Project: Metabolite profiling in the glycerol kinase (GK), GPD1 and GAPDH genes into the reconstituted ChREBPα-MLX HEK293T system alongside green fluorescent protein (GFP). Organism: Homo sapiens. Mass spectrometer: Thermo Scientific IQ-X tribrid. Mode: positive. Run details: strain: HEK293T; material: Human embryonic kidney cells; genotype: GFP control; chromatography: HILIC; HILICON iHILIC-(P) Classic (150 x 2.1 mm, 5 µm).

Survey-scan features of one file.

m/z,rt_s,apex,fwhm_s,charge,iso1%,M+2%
204.098,390,3.9e5,4,-,-,-
230.114,390,3.6e5,6,-,-,-
173.021,390,3.4e5,6,-,-,-
410.178,390,2.5e5,6,-,-,-
183.079,390,2.1e5,6,-,-,-
186.087,390,2.1e5,4,-,-,-
270.120,390,2.1e5,6,-,-,-
190.082,390,2.0e5,7,-,-,-
126.091,390,1.9e5,8,-,-,-
91.054,390,1.8e5,6,-,-,-
279.101,390,1.5e5,11,-,-,-
295.096,390,1.4e5,8,-,-,-
259.129,390,1.3e5,6,-,-,-
267.047,390,1.3e5,6,-,-,-
122.027,390,1.2e5,6,-,-,-
98.984,390,1.2e5,4,-,-,-
176.092,390,1.2e5,6,-,-,-
152.082,390,1.0e5,9,-,-,-
187.071,390,9.5e4,4,-,-,-
121.065,390,8.5e4,6,-,-,-
84.081,390,7.8e4,17,-,-,-
448.134,390,7.2e4,6,-,-,-
202.108,390,6.0e4,8,-,-,-
332.145,390,5.9e4,4,-,-,-
88.039,390,4.5e4,15,-,-,-
103.039,391,5.8e5,6,-,-,-
148.097,391,4.0e5,9,-,-,-
344.091,391,2.9e5,7,-,-,-
301.053,391,2.4e5,7,-,-,-
227.079,391,2.3e5,6,-,-,-
183.078,391,1.7e5,7,-,-,-
228.038,391,1.6e5,6,-,-,-
162.140,391,8.4e4,13,-,-,-
105.954,391,4.0e4,12,-,-,-
258.109,391,3.7e4,8,-,-,-
250.051,393,2.6e5,7,-,-,-
162.100,393,2.2e5,10,-,-,-
266.056,393,1.3e5,9,-,-,-
117.068,393,1.0e5,15,-,-,-
187.127,393,8.4e4,32,-,-,-
323.218,394,6.4e5,6,-,-,-
102.091,394,3.2e5,10,-,-,-
279.119,394,2.6e5,9,-,-,-
411.108,394,1.9e5,4,-,-,-
161.570,394,1.9e5,9,-,-,-
162.658,394,1.8e5,9,-,-,-
245.113,394,1.8e5,9,-,-,-
283.042,394,1.7e5,9,-,-,-
182.191,394,1.7e5,24,-,-,-
231.080,394,1.4e5,6,-,-,-
261.120,394,1.3e5,7,-,-,-
103.956,394,8.7e4,12,-,-,-
352.178,394,8.0e4,7,-,-,-
123.964,394,6.9e4,36,-,-,-
116.143,394,5.7e4,12,-,-,-
264.108,396,6.2e5,6,-,-,-
320.075,396,5.9e5,7,-,-,-
90.091,396,5.4e5,12,-,-,-
247.129,396,5.1e5,12,1,16,-
205.068,396,4.6e5,6,-,-,-
224.113,396,4.5e5,6,-,-,-
219.098,396,3.9e5,6,-,-,-
161.092,396,2.9e5,10,-,-,-
221.042,396,2.5e5,6,-,-,-
219.134,396,2.1e5,6,-,-,-
316.151,396,1.3e5,9,-,-,-
76.039,396,1.3e5,9,-,-,-
275.070,396,1.1e5,6,-,-,-
134.081,397,4.4e5,11,-,-,-
233.059,397,2.3e5,10,-,-,-
234.098,397,1.6e5,6,-,-,-
284.073,397,7.7e4,17,-,-,-
196.074,399,2.1e5,6,-,-,-
330.059,399,1.6e5,6,-,-,-
160.061,399,9.2e4,9,-,-,-
96.045,399,3.7e4,18,-,-,-
146.129,400,1.8e5,6,-,-,-
403.231,400,6.9e4,15,-,-,-
205.097,400,3.5e4,17,-,-,-
264.102,402,5.8e5,9,1,9,-
147.115,402,4.7e5,6,-,-,-
211.144,402,4.5e5,8,-,-,-
281.026,402,4.1e5,5,-,-,-
332.096,402,2.8e5,9,-,-,-
447.173,402,2.0e5,6,-,-,-
101.060,402,1.8e5,8,-,-,-
161.131,402,1.7e5,6,-,-,-
87.279,402,1.2e5,8,-,-,-
145.097,402,1.1e5,8,-,-,-
207.627,402,9.6e4,9,-,-,-
248.113,402,9.5e4,5,-,-,-
145.653,402,7.3e4,6,-,-,-
146.585,402,7.0e4,6,-,-,-
148.060,402,6.8e4,8,-,-,-
103.131,402,6.1e4,20,-,-,-
313.097,402,5.3e4,12,-,-,-
158.118,402,4.9e4,12,-,-,-
213.124,402,4.7e4,11,-,-,-
371.114,403,5.8e5,6,1,12,-
293.064,403,5.1e5,8,-,-,-
83.060,403,3.5e5,23,-,-,-
105.074,403,2.7e5,6,-,-,-
204.098,403,2.2e5,8,-,-,-
413.180,403,2.0e5,8,-,-,-
283.042,403,2.0e5,6,-,-,-
119.082,403,1.8e5,8,-,-,-
255.108,403,1.6e5,6,-,-,-
360.063,403,1.5e5,6,-,-,-
101.071,403,1.4e5,15,-,-,-
165.058,403,1.3e5,6,-,-,-
323.064,403,1.2e5,6,-,-,-
123.040,403,1.2e5,23,-,-,-
266.056,403,1.2e5,12,-,-,-
272.134,403,1.1e5,5,-,-,-
234.145,403,1.1e5,9,-,-,-
93.805,403,1.1e5,8,-,-,-
93.807,403,1.0e5,6,-,-,-
260.150,403,9.1e4,8,-,-,-
281.063,403,6.8e4,8,-,-,-
106.050,403,6.1e4,9,-,-,-
178.108,403,5.9e4,8,-,-,-
207.077,403,5.0e4,6,-,-,-
476.230,403,5.0e4,9,-,-,-
160.097,403,5.0e4,18,-,-,-
397.256,405,1.8e5,12,-,-,-
298.115,405,4.0e4,12,-,-,-
98.071,406,5.6e5,8,-,-,-
163.072,406,1.4e5,6,-,-,-
131.045,406,1.2e5,6,-,-,-
129.102,406,1.0e5,9,-,-,-
375.197,406,9.9e4,11,-,-,-
365.175,406,4.0e4,8,-,-,-
204.123,408,4.5e5,15,1,9,-
213.064,408,2.8e5,6,-,-,-
143.082,408,1.7e5,9,-,-,-
130.086,408,1.5e5,14,-,-,-
197.090,408,9.0e4,6,-,-,-
218.139,408,6.9e4,17,-,-,-
157.097,408,6.4e4,15,-,-,-
269.081,408,6.2e4,12,-,-,-
132.066,409,6.0e5,9,-,-,-
294.112,409,2.2e5,8,-,-,-
357.214,409,1.9e5,11,1,23,-
112.076,409,1.7e5,11,-,-,-
332.076,409,1.5e5,9,-,-,-
306.062,409,8.9e4,6,-,-,-
236.059,409,8.3e4,9,-,-,-
232.155,409,6.4e4,14,-,-,-
864.384,409,5.8e4,6,-,-,-
82.065,409,5.4e4,6,-,-,-
332.146,409,5.2e4,9,-,-,-
170.082,409,4.9e4,17,-,-,-
188.176,409,3.9e4,11,-,-,-
116.079,409,3.9e4,18,-,-,-
267.101,409,3.4e4,6,-,-,-
227.103,411,5.4e5,6,-,-,-
231.098,411,4.6e5,9,1,11,-
233.114,411,4.5e5,8,-,-,-
208.064,411,4.5e5,6,-,-,-
385.220,411,3.6e5,8,1,16,-
293.081,411,3.4e5,6,-,-,-
298.097,411,2.5e5,9,1,15,-
88.112,411,2.4e5,17,-,-,-
122.081,411,2.3e5,6,-,-,-
132.077,411,2.1e5,8,-,-,-
218.114,411,1.9e5,9,-,-,-
100.112,411,1.9e5,17,-,-,-
168.066,411,1.8e5,15,-,-,-
290.135,411,1.7e5,8,-,-,-
190.108,411,1.7e5,15,-,-,-
321.949,411,1.7e5,6,-,-,-
194.118,411,1.6e5,17,-,-,-
216.087,411,1.5e5,11,-,-,-
235.075,411,1.4e5,6,-,-,-
286.140,411,1.4e5,8,-,-,-
163.054,411,1.3e5,17,-,-,-
246.109,411,1.2e5,8,-,-,-
158.154,411,1.1e5,15,-,-,-
322.036,411,1.1e5,6,-,-,-
95.060,411,1.1e5,15,-,-,-
371.241,411,1.1e5,6,-,-,-
360.141,411,1.0e5,14,-,-,-
150.055,411,9.4e4,15,-,-,-
288.203,411,9.4e4,9,-,-,-
134.027,411,9.1e4,8,-,-,-
247.167,411,8.5e4,15,-,-,-
167.082,411,7.8e4,12,-,-,-
202.180,411,7.6e4,15,-,-,-
304.133,411,7.5e4,6,-,-,-
212.165,411,7.2e4,15,-,-,-
155.082,411,6.9e4,9,-,-,-
239.139,411,6.9e4,12,-,-,-
207.124,411,6.8e4,17,-,-,-
115.123,411,5.8e4,8,-,-,-
247.104,411,5.8e4,8,-,-,-
195.123,411,5.7e4,21,-,-,-
226.181,411,5.4e4,9,-,-,-
234.078,411,5.4e4,8,-,-,-
388.055,411,5.3e4,8,-,-,-
165.114,411,5.1e4,8,-,-,-
